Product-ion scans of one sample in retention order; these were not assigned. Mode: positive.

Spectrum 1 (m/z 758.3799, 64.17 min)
(146.9816,0.01) | (184.0729,0.27) | (293.2779,0.01) | (294.3159,0.01) | (299.0646,0.01) | (339.2892,0.04)
(359.0243,0.01) | (364.2565,0.01) | (367.3200,0.27) | (369.3353,0.14) | (390.2751,0.03) | (392.2917,0.05)
(395.3505,0.03) | (758.3815,1.00)

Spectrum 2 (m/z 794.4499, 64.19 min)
(264.3033,0.58) | (602.7235,0.04) | (614.7577,1.00) | (616.5453,0.09) | (632.7830,0.36)

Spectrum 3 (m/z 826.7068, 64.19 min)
(190.0164,0.07) | (400.1630,0.08) | (644.7651,0.19) | (645.7590,0.27) | (646.7820,1.00) | (648.6248,0.09)
(663.7207,0.30) | (664.8162,0.49) | (665.6157,0.04) | (673.7516,0.24) | (764.8420,0.04) | (767.7632,0.18)
(808.2073,0.06) | (808.9364,0.36)

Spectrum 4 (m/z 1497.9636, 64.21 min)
(598.6396,0.14) | (599.6027,0.18) | (600.6218,0.19) | (623.5986,0.17) | (624.6370,0.25) | (871.7137,0.21)
(872.5685,0.34) | (873.5427,0.77) | (874.5260,1.00) | (875.6508,0.19) | (897.6497,0.44) | (898.5981,0.89)
(899.5303,0.51) | (900.5640,0.28)

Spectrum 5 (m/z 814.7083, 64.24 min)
(120.9658,0.09) | (124.9993,0.02) | (164.0078,0.12) | (184.0728,1.00) | (185.0764,0.04) | (207.9971,0.07)
(634.6478,0.04) | (651.5323,0.06) | (673.5145,0.28) | (771.4874,0.04)

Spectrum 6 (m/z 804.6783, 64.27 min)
(183.9723,1.00) | (341.2958,0.06) | (384.2462,0.12) | (450.4841,0.05) | (464.3151,0.09) | (476.4101,0.07)
(520.6592,0.04) | (538.2434,0.22) | (651.6714,0.78) | (663.6299,0.18) | (706.6991,0.20) | (707.5764,0.10)
(745.5156,0.17) | (786.7845,0.09)

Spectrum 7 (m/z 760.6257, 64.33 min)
(183.9966,0.44) | (364.2308,0.05) | (369.3420,0.26) | (392.2507,1.00) | (392.8851,0.04) | (742.6385,0.17)

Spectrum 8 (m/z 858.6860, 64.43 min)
(183.9852,1.00) | (207.9789,0.09) | (504.7186,0.02) | (594.4908,0.03) | (633.8830,0.03) | (651.5787,0.19)
(673.6454,0.64) | (691.5355,0.02) | (717.5790,0.02) | (760.7185,0.07) | (771.5128,0.38) | (815.7488,0.05)
(858.6903,0.17)

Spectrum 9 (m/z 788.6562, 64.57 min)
(184.0618,1.00) | (364.2288,0.08) | (392.4208,0.12) | (393.3591,0.11) | (394.4669,0.12) | (395.4194,0.05)
(397.4319,0.08) | (421.4361,0.04) | (451.5262,0.05) | (504.3581,0.07) | (603.5617,0.07) | (647.7820,0.38)
(745.6061,0.04) | (770.6975,0.23)

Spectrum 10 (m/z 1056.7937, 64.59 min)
(308.2745,0.03) | (405.8171,0.02) | (429.3643,0.03) | (430.1579,0.03) | (649.6488,0.24) | (651.5653,1.00)
(652.3735,0.02) | (1038.9526,0.03)

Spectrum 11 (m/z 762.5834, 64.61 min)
(183.9707,0.84) | (184.9514,0.06) | (365.3067,0.03) | (369.2976,0.05) | (370.3048,0.05) | (371.3202,0.04)
(392.2873,0.18) | (393.2873,0.27) | (394.2723,0.12) | (577.5423,0.04) | (621.6761,1.00) | (744.6665,0.10)

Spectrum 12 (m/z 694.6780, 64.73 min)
(297.2583,0.09) | (323.3470,0.10) | (438.0815,0.17) | (570.6810,0.10) | (618.8832,0.09) | (621.7761,0.20)
(631.7602,0.09) | (635.5640,0.09) | (636.7091,0.36) | (649.0801,0.11) | (649.7671,0.16) | (676.6895,1.00)
(677.7076,0.50) | (686.0803,0.09)

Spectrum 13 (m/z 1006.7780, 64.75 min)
(599.6516,0.21) | (610.9775,0.03) | (627.6547,1.00) | (628.4270,0.03) | (655.8120,0.02) | (688.1577,0.03)
(701.9462,0.03) | (922.9331,0.03) | (934.8969,0.03) | (950.7415,0.03) | (952.9204,0.03) | (965.0928,0.03)
(987.9062,0.04) | (989.2052,0.06)

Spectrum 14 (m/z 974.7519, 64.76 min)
(331.9889,0.41) | (392.3001,0.78) | (530.7260,0.53) | (546.3905,0.50) | (550.4654,0.51) | (649.7250,0.33)
(650.6047,0.40) | (676.5986,0.35) | (764.9550,0.46) | (780.0281,0.82) | (944.7129,1.00) | (955.6285,0.40)
(956.9882,0.79) | (958.0050,0.59)

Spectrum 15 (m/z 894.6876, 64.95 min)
(146.9815,1.00) | (184.0730,0.19) | (265.2522,0.02) | (467.2527,0.05) | (689.6435,0.40) | (711.6246,0.70)
(835.6180,0.19) | (894.6906,0.07)

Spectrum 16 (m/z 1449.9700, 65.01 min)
(574.6500,0.21) | (576.7103,0.25) | (577.7258,0.37) | (825.6384,0.19) | (848.5411,0.41) | (849.6376,0.54)
(851.6749,0.38) | (873.6760,0.36) | (874.5985,0.96) | (875.5859,0.98) | (876.5703,1.00) | (877.4359,0.49)
(902.5615,0.24) | (1431.4668,0.21)

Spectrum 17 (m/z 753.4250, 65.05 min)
(339.9749,0.18) | (361.3358,0.48) | (362.2960,0.10) | (364.2383,0.53) | (365.2354,0.17) | (379.3536,0.75)
(389.3147,0.16) | (390.3286,0.16) | (392.2832,1.00) | (393.2749,0.41) | (694.4623,0.25) | (734.6731,0.24)
(735.7966,0.32) | (736.5056,0.27)

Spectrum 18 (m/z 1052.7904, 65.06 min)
(388.3342,0.24) | (402.3244,0.40) | (417.4351,1.00) | (418.4926,0.69) | (430.3903,0.25) | (446.4418,0.20)
(653.8013,0.15) | (691.7592,0.14) | (718.7540,0.13) | (991.2273,0.30) | (993.1503,0.13) | (993.7803,0.14)
(1035.0687,0.45) | (1036.1165,0.17)

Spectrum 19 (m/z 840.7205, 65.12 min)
(207.9550,0.27) | (458.4911,0.29) | (525.6039,0.29) | (553.5491,0.43) | (655.7766,0.54) | (659.6285,0.32)
(660.7902,0.83) | (678.7830,0.41) | (697.3506,0.21) | (781.4457,0.92) | (795.7953,0.42) | (805.0905,0.55)
(822.1514,1.00) | (822.8638,1.00)

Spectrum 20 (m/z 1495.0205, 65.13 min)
(597.6332,0.12) | (623.5392,0.17) | (624.6226,0.10) | (853.5367,0.11) | (871.5477,0.73) | (872.4818,0.37)
(873.5685,0.10) | (874.5680,0.08) | (879.5388,0.18) | (893.4221,0.20) | (897.5599,1.00) | (898.5339,0.46)
(901.5541,0.08) | (919.6112,0.09)

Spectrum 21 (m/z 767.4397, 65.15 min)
(264.2612,0.31) | (265.3176,0.17) | (340.0775,0.57) | (375.4061,0.69) | (393.4474,1.00) | (480.6806,0.09)
(587.6667,0.94) | (589.7833,0.10) | (605.6809,0.43) | (626.5837,0.37) | (713.7729,0.09) | (744.2361,0.15)
(750.2822,0.84) | (750.8977,0.13)

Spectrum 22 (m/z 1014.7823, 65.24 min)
(93.0698,0.05) | (95.0854,0.06) | (107.0853,0.04) | (109.1009,0.04) | (121.1009,0.05) | (135.1165,0.04)
(279.2674,0.08) | (282.2785,0.22) | (307.2990,0.06) | (310.3098,0.33) | (385.2729,0.15) | (532.5439,0.76)
(612.5101,0.05) | (630.5204,1.00)

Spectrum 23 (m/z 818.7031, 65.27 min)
(184.0055,0.68) | (340.0717,0.90) | (378.6765,0.38) | (409.3963,0.51) | (410.4479,0.43) | (449.7386,0.44)
(461.4841,0.66) | (567.3337,0.92) | (630.7551,0.58) | (633.8450,0.34) | (637.4046,0.37) | (677.5668,1.00)
(747.0530,0.62) | (775.3901,0.85)

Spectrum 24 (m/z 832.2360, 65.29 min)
(149.0445,0.88) | (167.0550,0.25) | (184.0728,1.00) | (221.0837,0.75) | (225.0423,0.44) | (239.0941,0.42)
(281.0501,0.58) | (285.0089,0.92) | (299.0608,0.89) | (341.0173,0.24) | (344.9748,0.32) | (355.0689,0.72)
(359.0275,0.44) | (400.9842,0.22)

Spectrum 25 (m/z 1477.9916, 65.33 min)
(575.7357,0.29) | (653.6371,0.40) | (875.4978,0.39) | (876.6191,1.00) | (877.7915,0.27) | (901.2097,0.26)
(902.5366,0.25) | (933.8641,0.26) | (940.6375,0.33) | (1392.3160,0.27) | (1418.2653,0.31) | (1422.2467,0.27)
(1434.6954,0.45) | (1460.2935,0.57)

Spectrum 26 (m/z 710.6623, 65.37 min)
(255.1849,0.15) | (264.3318,0.43) | (451.4994,0.10) | (493.5679,0.10) | (521.4461,0.13) | (530.6595,0.72)
(532.6880,0.14) | (548.5844,0.46) | (609.4606,0.12) | (612.5999,0.15) | (654.6429,0.11) | (665.6000,1.00)
(692.6127,0.26) | (693.6099,0.19)

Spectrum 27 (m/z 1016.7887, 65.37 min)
(91.0542,0.07) | (93.0695,0.05) | (282.2790,0.10) | (310.3103,0.06) | (515.5364,0.07) | (530.5294,0.26)
(532.5447,0.44) | (533.5477,1.00) | (534.5510,0.66) | (551.5508,0.05) | (628.5043,0.07) | (630.5206,0.10)
(631.5244,0.24) | (632.5286,0.18)

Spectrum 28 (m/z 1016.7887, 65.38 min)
(404.4005,0.03) | (533.8121,0.04) | (534.5638,0.03) | (550.6251,0.03) | (551.6672,0.12) | (628.6919,0.07)
(630.6117,0.50) | (631.5796,1.00) | (632.5157,0.32) | (980.0498,0.05) | (981.7668,0.04) | (997.3156,0.07)
(997.9644,0.99) | (999.0085,0.38)

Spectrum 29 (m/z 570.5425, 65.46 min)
(170.2050,0.05) | (206.1455,0.10) | (360.3318,0.02) | (421.9470,0.04) | (432.5143,0.06) | (445.3755,0.03)
(461.6564,0.04) | (462.5090,0.07) | (488.4618,0.56) | (528.5803,0.05) | (533.6533,0.03) | (534.5623,0.07)
(554.4414,1.00) | (555.3054,0.03)

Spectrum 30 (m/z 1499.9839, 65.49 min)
(849.5592,0.69) | (850.5441,0.57) | (873.5372,0.57) | (874.5741,0.52) | (875.5868,0.82) | (876.5630,0.71)
(896.5135,0.43) | (897.5194,0.69) | (898.5494,0.77) | (899.5330,0.74) | (900.5212,0.56) | (901.5095,0.40)
(923.5342,0.79) | (924.5411,1.00)

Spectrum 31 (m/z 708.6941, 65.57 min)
(184.0724,0.05) | (226.1007,0.02) | (264.2667,0.05) | (439.1987,0.02) | (495.2638,0.49) | (551.3274,1.00)
(607.3898,0.64) | (623.8975,0.02) | (663.4510,0.13)

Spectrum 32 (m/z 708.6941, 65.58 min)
(200.2174,0.04) | (313.3505,0.08) | (314.3799,0.05) | (351.3115,0.05) | (395.3893,0.07) | (397.3379,0.09)
(521.7545,0.04) | (580.5498,0.06) | (588.5710,0.06) | (649.6481,0.05) | (663.7898,0.09) | (664.6167,1.00)
(691.2491,0.23) | (700.4318,0.06)

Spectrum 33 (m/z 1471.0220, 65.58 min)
(650.6273,0.14) | (820.6625,0.15) | (845.6423,0.17) | (846.5927,0.15) | (849.6423,0.14) | (850.5618,0.17)
(871.6252,1.00) | (872.6416,0.41) | (873.6357,0.73) | (874.7677,0.17) | (875.7046,0.18) | (895.6144,0.16)
(896.6245,0.19) | (903.7080,0.14)

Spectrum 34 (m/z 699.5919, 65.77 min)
(357.3057,0.59) | (375.3503,0.14) | (429.3382,1.00) | (681.7421,0.46) | (682.8085,0.02)

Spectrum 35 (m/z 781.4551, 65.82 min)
(303.2091,0.90) | (468.8074,0.61) | (499.4928,0.16) | (507.6717,0.26) | (601.6425,0.91) | (619.6711,0.51)
(620.3604,0.37) | (711.9039,0.61) | (725.5836,0.33) | (762.9128,0.21) | (763.8749,0.53) | (765.6246,1.00)

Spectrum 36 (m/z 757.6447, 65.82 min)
(184.0407,0.47) | (292.2860,0.09) | (294.3449,0.15) | (320.2575,0.15) | (345.4156,0.14) | (396.3778,0.13)
(574.5490,0.17) | (648.7105,0.13) | (697.4390,0.29) | (699.6099,0.16) | (726.7950,0.13) | (739.4558,0.46)
(740.2439,1.00) | (741.1630,0.30)

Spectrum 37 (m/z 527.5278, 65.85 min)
(149.0860,0.03) | (187.0799,0.03) | (386.2298,0.12) | (467.2595,0.07) | (472.0402,0.04) | (509.6794,1.00)

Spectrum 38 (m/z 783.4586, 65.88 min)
(184.0997,0.16) | (340.0856,0.14) | (341.0226,0.11) | (341.8754,0.10) | (389.4768,0.46) | (390.4587,0.25)
(391.4754,0.36) | (407.4604,0.89) | (408.4300,0.57) | (603.6901,0.07) | (723.6532,0.05) | (724.5731,0.24)
(765.7810,0.26) | (766.4819,1.00)

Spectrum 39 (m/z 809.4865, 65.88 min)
(451.4295,0.11) | (525.5162,0.04) | (585.6943,0.20) | (621.6753,0.05) | (628.7638,0.05) | (629.6803,1.00)
(647.7103,0.35) | (701.6923,0.09) | (711.9408,0.14) | (749.6536,0.08) | (765.5425,0.09) | (790.7430,0.09)
(791.7123,0.28)

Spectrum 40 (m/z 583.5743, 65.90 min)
(211.9847,0.11) | (269.1806,0.10) | (287.1960,0.11) | (339.3869,0.14) | (389.3691,0.18) | (391.0998,0.20)
(446.4521,0.13) | (459.5210,0.15) | (482.4914,0.21) | (509.3556,0.11) | (511.5648,1.00) | (528.4237,0.24)
(540.5936,0.23) | (565.7170,0.31)

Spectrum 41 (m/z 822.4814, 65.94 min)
(264.2738,0.38) | (327.0766,0.28) | (387.1430,0.20) | (388.1737,0.12) | (421.2933,0.17) | (438.2605,0.12)
(628.5440,0.10) | (642.7468,1.00) | (644.7871,0.22) | (660.6788,0.17) | (766.3821,0.24) | (792.9460,0.21)
(803.9386,0.17) | (804.7305,0.42)

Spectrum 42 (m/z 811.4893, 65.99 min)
(184.0352,1.00) | (185.0924,0.20) | (264.1216,0.07) | (628.6961,0.06) | (630.8798,0.17) | (631.6826,0.63)
(633.8245,0.06) | (648.9457,0.12) | (649.7572,0.49) | (713.4825,0.29) | (752.5087,0.46) | (767.6277,0.16)
(768.7358,0.12) | (793.5763,0.19)

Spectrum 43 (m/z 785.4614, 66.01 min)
(179.8692,0.23) | (342.3351,0.37) | (390.4103,0.37) | (409.2780,0.26) | (451.5266,0.25) | (533.5050,0.69)
(601.7971,0.31) | (602.7331,0.52) | (670.5720,0.15) | (750.8083,0.40) | (765.5057,0.38) | (766.8110,0.17)
(768.5479,1.00) | (769.2139,0.17)

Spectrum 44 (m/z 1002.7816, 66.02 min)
(467.5138,0.67) | (509.5584,0.44) | (551.1022,0.55) | (564.7921,0.80) | (730.1128,0.55) | (764.3560,0.65)
(765.9337,0.42) | (847.9675,0.43) | (856.7054,0.79) | (873.8870,0.45) | (955.9316,0.90) | (983.5739,1.00)
(984.7178,0.52) | (993.3092,0.70)

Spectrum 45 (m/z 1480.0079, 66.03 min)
(601.7443,0.18) | (602.6560,0.23) | (603.6799,0.30) | (604.6575,0.16) | (829.5980,0.15) | (851.6071,0.15)
(875.4883,0.65) | (876.7296,0.80) | (877.5748,1.00) | (878.5433,0.89) | (879.5629,0.40) | (880.5979,0.16)
(881.7411,0.22) | (905.5726,0.27)

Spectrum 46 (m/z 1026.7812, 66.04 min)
(521.2163,0.04) | (531.2853,0.06) | (819.8696,0.06) | (843.7714,0.05) | (855.7714,0.04) | (870.9268,0.10)
(877.6470,0.55) | (970.7267,0.08) | (971.5568,1.00) | (985.1110,0.11) | (996.5990,0.13) | (1008.3035,0.12)
(1009.1127,0.05) | (1025.2698,0.12)

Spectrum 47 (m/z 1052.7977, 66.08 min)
(417.3505,0.16) | (526.3601,0.85) | (544.3719,0.40) | (690.3733,0.15) | (692.9464,0.16) | (748.7501,0.28)
(766.7531,1.00) | (869.8173,0.80) | (970.8871,0.15) | (978.9672,0.21) | (993.7460,0.98) | (1008.9935,0.16)
(1010.9058,0.19) | (1035.1696,0.66)

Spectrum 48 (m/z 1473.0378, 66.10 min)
(94.0595,0.04) | (95.0675,0.05) | (95.0755,0.05) | (232.7570,0.05) | (256.9584,0.17) | (274.9684,1.00)
(499.1288,0.06) | (509.9934,0.05) | (623.5120,0.06) | (807.9006,0.05) | (1297.8521,0.13) | (1323.9266,0.05)

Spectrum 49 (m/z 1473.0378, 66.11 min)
(575.5928,0.20) | (576.7120,0.22) | (849.5704,0.57) | (850.5250,0.32) | (871.5306,0.71) | (872.4305,0.31)
(873.6129,0.69) | (874.5485,0.36) | (875.6315,0.79) | (876.5891,0.35) | (895.6356,0.23) | (897.6282,1.00)
(898.6426,0.35) | (899.4982,0.32)

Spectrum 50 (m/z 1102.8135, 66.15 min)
(568.5111,0.47) | (774.6588,0.68) | (776.7207,0.18) | (793.0543,0.81) | (891.7783,0.25) | (947.1112,0.23)
(1010.5875,0.34) | (1044.0068,0.41) | (1058.0417,0.20) | (1058.9436,0.25) | (1067.0842,0.14) | (1085.1793,1.00)
(1085.8135,0.29) | (1097.0024,0.45)

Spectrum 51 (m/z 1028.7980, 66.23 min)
(522.3301,0.19) | (523.7236,0.20) | (534.7413,0.19) | (644.7329,0.21) | (915.7305,0.34) | (954.7596,0.48)
(969.0718,0.36) | (972.4814,1.00) | (973.6320,0.78) | (975.6349,0.28) | (992.7479,0.47) | (997.8236,0.19)
(1010.7281,0.72) | (1011.9896,0.87)

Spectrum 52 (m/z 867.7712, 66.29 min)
(686.8840,0.18) | (687.7500,1.00) | (689.6298,0.16) | (705.2555,0.16) | (705.9039,0.50) | (782.6868,0.06)
(804.7412,0.26) | (808.0397,0.09) | (808.8081,0.12) | (822.7988,0.09) | (824.9078,0.08) | (831.9052,0.09)
(849.7416,0.20) | (850.8275,0.20)

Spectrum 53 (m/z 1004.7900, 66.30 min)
(247.2054,0.38) | (355.0968,0.32) | (765.5569,0.41) | (791.7352,0.24) | (864.0204,0.33) | (873.9451,0.30)
(946.5396,0.36) | (967.6653,0.24) | (975.0070,0.19) | (985.8845,1.00) | (986.8741,0.94) | (987.9512,0.41)
(988.8734,0.41) | (994.7051,0.39)

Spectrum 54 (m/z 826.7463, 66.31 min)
(257.0972,0.12) | (329.1086,0.42) | (507.5502,0.67) | (652.9634,0.09) | (664.6589,0.21) | (679.8080,0.16)
(685.7019,0.09) | (700.7411,0.08) | (729.7109,0.08) | (763.7627,1.00) | (781.7196,0.11) | (782.9200,0.11)
(808.8435,0.54) | (809.9407,0.21)

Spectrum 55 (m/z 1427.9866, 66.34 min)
(579.7633,1.00) | (599.7339,0.10) | (806.7158,0.64) | (1043.1855,0.86) | (1360.4863,0.18) | (1409.5867,0.74)
(1410.2413,0.71)

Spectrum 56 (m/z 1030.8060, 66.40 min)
(397.4418,0.24) | (504.5094,0.23) | (623.5224,0.46) | (642.6514,0.31) | (859.7300,0.55) | (877.5546,0.35)
(913.0441,0.30) | (922.9059,0.25) | (970.9758,0.66) | (974.3202,0.93) | (982.1649,0.32) | (1012.2678,1.00)
(1013.2704,0.66) | (1014.2529,0.37)

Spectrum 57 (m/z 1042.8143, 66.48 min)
(91.0541,0.02) | (93.0698,0.02) | (294.3145,0.02) | (310.3098,0.14) | (385.2730,0.04) | (542.5646,0.05)
(560.5757,1.00) | (578.5862,0.03) | (640.5411,0.04) | (658.5518,0.31)

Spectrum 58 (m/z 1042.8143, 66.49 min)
(385.3790,0.20) | (550.6174,0.06) | (635.5989,0.12) | (640.7067,0.07) | (658.6032,1.00) | (659.7113,0.09)
(693.5450,0.04) | (702.6053,0.09) | (774.5413,0.10) | (857.2401,0.05) | (864.9381,0.05) | (918.9098,0.08)
(983.2822,0.05) | (1024.9952,0.32)

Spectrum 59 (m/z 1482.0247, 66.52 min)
(601.6129,0.19) | (602.7075,0.21) | (603.6318,0.19) | (604.9128,0.17) | (605.7365,0.16) | (606.6843,0.10)
(857.5831,0.15) | (875.6810,0.35) | (876.5795,0.60) | (877.5984,0.58) | (878.5786,1.00) | (879.5782,0.75)
(880.6606,0.34) | (881.6696,0.16)

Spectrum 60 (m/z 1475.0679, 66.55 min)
(95.0854,0.04) | (256.9578,0.09) | (274.9686,1.00) | (311.2579,0.03) | (339.2885,0.05) | (575.4996,0.11)
(576.5034,0.13) | (597.4805,0.05) | (603.5304,0.09) | (604.5349,0.04) | (625.5250,0.04) | (626.5187,0.05)
(1262.4785,0.04) | (1298.0997,0.06)

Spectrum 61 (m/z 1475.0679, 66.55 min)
(575.5226,0.36) | (603.3386,0.29) | (625.5653,0.24) | (849.5404,0.97) | (850.4772,0.50) | (852.5709,0.24)
(871.4922,0.41) | (872.5223,0.42) | (873.6328,0.23) | (877.6226,0.56) | (878.6007,0.43) | (897.6332,0.48)
(899.5667,1.00) | (900.6409,0.69)

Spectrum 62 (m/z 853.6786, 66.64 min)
(465.7682,0.19) | (579.6901,0.20) | (597.6526,0.52) | (673.8986,0.34) | (687.8036,0.17) | (695.8147,0.19)
(711.9960,0.13) | (713.7332,0.20) | (717.5587,0.13) | (756.9955,0.18) | (758.0321,0.14) | (807.8154,0.19)
(835.7532,1.00) | (836.8248,0.23)

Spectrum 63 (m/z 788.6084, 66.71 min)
(184.0496,1.00) | (397.4358,0.03) | (420.4255,0.03) | (524.4738,0.03) | (603.8069,0.05) | (656.8557,0.02)
(690.6592,0.02) | (717.3733,0.03) | (742.8002,0.03) | (754.5297,0.02) | (770.7473,0.18)

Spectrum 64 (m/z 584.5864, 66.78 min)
(185.0811,0.09) | (199.1353,0.35) | (200.1029,0.16) | (410.4746,0.03) | (423.4561,0.44) | (424.4558,1.00)
(437.4156,0.10) | (438.4890,0.38) | (451.4544,0.03) | (452.4682,0.08) | (540.6279,0.05) | (567.6190,0.12)
(568.4532,0.40) | (584.5923,0.11)

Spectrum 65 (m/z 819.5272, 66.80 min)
(325.1343,0.54) | (351.3401,0.78) | (353.0657,0.41) | (423.4412,0.61) | (440.3425,0.33) | (479.3910,0.47)
(547.5132,0.59) | (606.2955,0.47) | (607.3383,0.48) | (651.6448,0.54) | (761.7561,0.40) | (777.6796,1.00)
(801.6245,0.76) | (802.5906,0.93)

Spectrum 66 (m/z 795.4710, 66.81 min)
(197.1042,0.11) | (264.3139,0.16) | (265.3254,0.33) | (355.2971,0.04) | (535.5048,0.04) | (537.4263,0.04)
(614.9841,0.34) | (615.7274,1.00) | (616.8926,0.07) | (617.7200,0.05) | (633.5642,0.36) | (671.9197,0.04)
(699.6841,0.09) | (777.7377,0.10)

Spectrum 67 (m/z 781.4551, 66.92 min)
(367.3325,0.10) | (473.2408,0.08) | (480.6916,0.11) | (497.2664,0.21) | (589.1246,0.56) | (600.7021,0.15)
(601.7252,0.62) | (618.7930,0.46) | (619.7701,0.12) | (657.6235,0.20) | (763.7472,1.00)

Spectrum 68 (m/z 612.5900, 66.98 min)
(247.1926,0.03) | (264.2029,0.24) | (283.0930,0.03) | (355.1408,0.15) | (356.2387,0.06) | (357.0831,0.28)
(451.5425,0.06) | (474.5309,0.03) | (538.4284,0.06) | (549.5488,0.04) | (579.2793,0.04) | (594.5366,0.25)
(595.4629,0.13) | (612.5811,1.00)

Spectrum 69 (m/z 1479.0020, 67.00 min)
(195.0021,0.05) | (256.9578,0.12) | (265.2497,0.06) | (266.2556,0.05) | (274.9685,1.00) | (275.9714,0.11)
(276.9743,0.06) | (601.5190,0.14) | (602.5201,0.21) | (603.5296,0.26) | (604.5369,0.23) | (605.5416,0.10)
(1267.9003,0.05) | (1297.4752,0.11)

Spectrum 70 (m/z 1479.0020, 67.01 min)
(601.5830,0.25) | (602.5739,0.27) | (603.5715,0.34) | (604.5840,0.27) | (605.6052,0.07) | (852.5868,0.06)
(860.5675,0.06) | (875.5615,0.63) | (876.5780,0.92) | (877.5532,1.00) | (878.5364,0.94) | (879.5499,0.37)
(901.5098,0.08) | (902.5822,0.11)

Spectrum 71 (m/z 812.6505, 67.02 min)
(186.1605,0.15) | (575.5240,0.20) | (620.5420,0.17) | (627.6603,0.15) | (630.6057,0.46) | (631.7632,0.53)
(632.7927,1.00) | (633.6196,0.52) | (634.8666,0.15) | (649.7888,0.32) | (650.8119,1.00) | (671.8999,0.17)
(766.7642,0.16) | (794.8505,0.26)

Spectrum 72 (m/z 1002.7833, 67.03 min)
(265.1448,0.63) | (493.7900,0.36) | (505.5261,0.28) | (733.4641,0.40) | (734.6777,0.38) | (764.7366,0.69)
(794.4023,0.29) | (819.0288,0.39) | (863.2153,0.49) | (942.8655,1.00) | (946.7390,0.34) | (985.1218,0.66)
(985.9410,0.36) | (986.9390,0.25)

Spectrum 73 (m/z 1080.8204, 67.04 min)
(98.9840,0.02) | (124.9995,0.10) | (184.0728,1.00) | (185.0764,0.14) | (186.0773,0.04)

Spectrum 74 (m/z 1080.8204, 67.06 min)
(429.2980,0.36) | (460.7666,0.15) | (579.5393,0.75) | (746.6917,0.32) | (756.3976,0.23) | (841.6377,0.23)
(842.7358,0.46) | (874.8215,0.24) | (915.1345,0.57) | (945.8308,0.32) | (982.7379,0.29) | (1046.2688,0.69)
(1062.2269,1.00) | (1063.4731,0.71)

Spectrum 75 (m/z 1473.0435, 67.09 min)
(576.4927,0.26) | (601.6027,0.54) | (623.6534,0.21) | (849.6587,0.74) | (850.6791,0.28) | (854.5281,0.27)
(855.4492,0.25) | (871.5243,0.49) | (872.6139,0.39) | (873.5823,0.51) | (875.6023,0.90) | (876.6873,1.00)
(897.6136,0.85) | (898.5840,0.60)

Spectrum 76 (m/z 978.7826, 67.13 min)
(328.2046,0.61) | (478.2980,0.89) | (532.6462,0.96) | (559.1879,0.70) | (583.3587,0.56) | (656.6755,0.83)
(670.5332,0.72) | (671.5277,0.97) | (740.6312,1.00) | (865.9935,0.74) | (920.4316,0.79) | (923.7623,0.71)
(950.8846,0.56) | (960.0602,0.82)

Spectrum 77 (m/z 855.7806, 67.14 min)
(184.1909,0.16) | (485.4822,0.17) | (661.7202,0.12) | (711.8169,0.13) | (757.6715,0.36) | (769.5490,0.30)
(784.9810,0.13) | (792.6307,0.29) | (797.4172,0.21) | (809.8225,0.21) | (825.8231,0.24) | (828.1210,0.17)
(837.9739,1.00) | (838.8055,0.16)

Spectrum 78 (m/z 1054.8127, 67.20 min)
(768.6586,0.32) | (1009.1764,0.54) | (1027.6471,0.42) | (1036.1375,0.40) | (1038.0507,1.00) | (1041.8030,0.54)

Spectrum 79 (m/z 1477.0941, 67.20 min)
(95.0853,0.04) | (109.1009,0.04) | (256.9578,0.10) | (265.2514,0.04) | (274.9685,1.00) | (275.9697,0.04)
(577.5164,0.08) | (578.5201,0.07) | (601.5179,0.11) | (602.5209,0.11) | (603.5330,0.06) | (604.5397,0.07)
(1298.4640,0.05) | (1403.2544,0.05)

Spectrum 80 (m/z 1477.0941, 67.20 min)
(577.8040,0.24) | (601.5700,0.36) | (849.5344,0.28) | (851.5494,0.51) | (852.6395,0.54) | (873.5627,0.68)
(874.6227,0.49) | (875.5822,1.00) | (876.5869,0.68) | (877.6147,0.55) | (878.5947,0.47) | (899.5762,0.93)
(900.5388,0.74) | (901.5911,0.41)

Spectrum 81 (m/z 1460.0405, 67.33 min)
(653.6201,0.31) | (823.7908,0.27) | (826.7845,0.44) | (852.5331,0.34) | (853.6802,0.38) | (856.7039,0.46)
(857.6306,0.38) | (883.5704,1.00) | (926.8800,0.50) | (1045.0807,0.30) | (1195.9972,0.27) | (1296.4316,0.32)
(1314.9805,0.32) | (1401.2346,0.39)

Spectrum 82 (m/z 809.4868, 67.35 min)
(184.0466,0.07) | (195.1165,0.03) | (339.9377,0.13) | (417.4456,0.49) | (434.0378,0.04) | (435.4450,1.00)
(624.7212,0.02) | (629.7146,0.04) | (647.6354,0.03) | (750.7012,0.02) | (791.0604,0.04) | (791.7434,0.06)
(792.4740,0.37)

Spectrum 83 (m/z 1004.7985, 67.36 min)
(317.2027,0.31) | (426.2949,0.34) | (504.4244,0.30) | (521.5541,0.43) | (610.5930,0.28) | (740.6577,1.00)
(748.7532,0.72) | (749.7625,0.33) | (750.6466,0.29) | (766.6772,0.66) | (899.8745,0.35) | (944.8998,0.54)
(947.9171,0.30) | (985.9531,0.63)

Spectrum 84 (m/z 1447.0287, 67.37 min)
(575.5969,0.31) | (576.5228,0.22) | (597.6978,0.16) | (623.5676,0.15) | (819.5477,0.19) | (821.4604,0.17)
(849.5590,0.84) | (850.4993,0.41) | (871.3499,0.26) | (872.4146,1.00) | (899.6367,0.14) | (900.6493,0.26)
(1210.8021,0.17) | (1447.0225,0.12)

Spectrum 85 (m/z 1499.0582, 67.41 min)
(99.9429,0.06) | (135.1161,0.07) | (250.7651,0.07) | (256.9585,0.13) | (274.9686,1.00) | (278.9398,0.07)
(424.9421,0.07) | (478.9855,0.07) | (610.2039,0.06) | (645.6064,0.07) | (817.7610,0.06) | (1275.0745,0.06)
(1297.9447,0.13) | (1468.1121,0.08)

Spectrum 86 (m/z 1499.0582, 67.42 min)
(849.6642,0.38) | (850.5431,0.40) | (873.6583,0.89) | (874.6166,0.37) | (875.5984,1.00) | (876.6871,0.35)
(895.5540,0.47) | (896.5488,0.40) | (897.6332,0.87) | (898.5879,0.67) | (899.5950,0.83) | (900.6882,0.54)
(923.6846,0.76) | (924.6210,0.57)

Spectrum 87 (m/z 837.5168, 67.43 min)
(571.8232,0.27) | (612.5706,0.27) | (620.4038,0.21) | (653.6035,1.00) | (655.6558,0.55) | (741.0217,0.85)
(761.5962,0.58) | (778.6957,0.51) | (791.6636,0.52) | (792.7274,0.35) | (793.7212,0.27) | (802.9004,0.31)
(810.9785,0.41) | (821.0219,0.33)

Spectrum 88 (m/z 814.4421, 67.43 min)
(120.9662,0.16) | (164.0077,0.20) | (184.0729,1.00) | (265.8262,0.04) | (270.3036,0.04) | (408.9303,0.05)
(423.3783,0.06) | (487.2136,0.05) | (540.3335,0.06) | (651.5369,0.08) | (673.5132,0.46) | (691.5092,0.06)
(755.2384,0.04) | (814.4463,0.46)

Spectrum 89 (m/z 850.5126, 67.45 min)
(184.0721,1.00) | (189.8243,0.35) | (274.9731,0.53) | (283.8625,0.39) | (401.4597,0.40) | (418.8383,0.40)
(482.9732,0.43) | (547.8093,0.35) | (658.1686,0.38) | (797.2643,0.51)

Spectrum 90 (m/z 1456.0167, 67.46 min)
(577.5664,0.20) | (578.5236,0.14) | (579.6369,0.07) | (603.5663,0.29) | (604.6296,0.23) | (605.6131,0.13)
(850.7891,0.09) | (851.5955,0.70) | (852.5750,0.88) | (853.4771,0.37) | (877.5968,0.75) | (878.5542,1.00)
(879.6057,0.38) | (880.5090,0.06)

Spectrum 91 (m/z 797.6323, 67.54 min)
(197.1112,1.00) | (198.1433,0.39) | (283.2454,0.21) | (423.2980,0.24) | (600.5815,0.19) | (605.6226,0.21)
(613.6926,0.35) | (617.6508,0.43) | (619.6356,0.18) | (647.5743,0.17) | (673.7932,0.20) | (714.7369,0.19)
(765.8145,0.90) | (766.8835,0.17)

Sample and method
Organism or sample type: Mus musculus
Instrument: LTQ Orbitrap Velos
This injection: time: 2 days; method: LC-MS/MS lipidomics, positive mode, C18 150 mm; treatment: wild-type West Nile virus; strain: C57BL/6J; material: brain cortex; extract: MPLEx chloroform/methanol, lipid phase
Project: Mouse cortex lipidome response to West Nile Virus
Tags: omics, lipidomics, WNV
Repository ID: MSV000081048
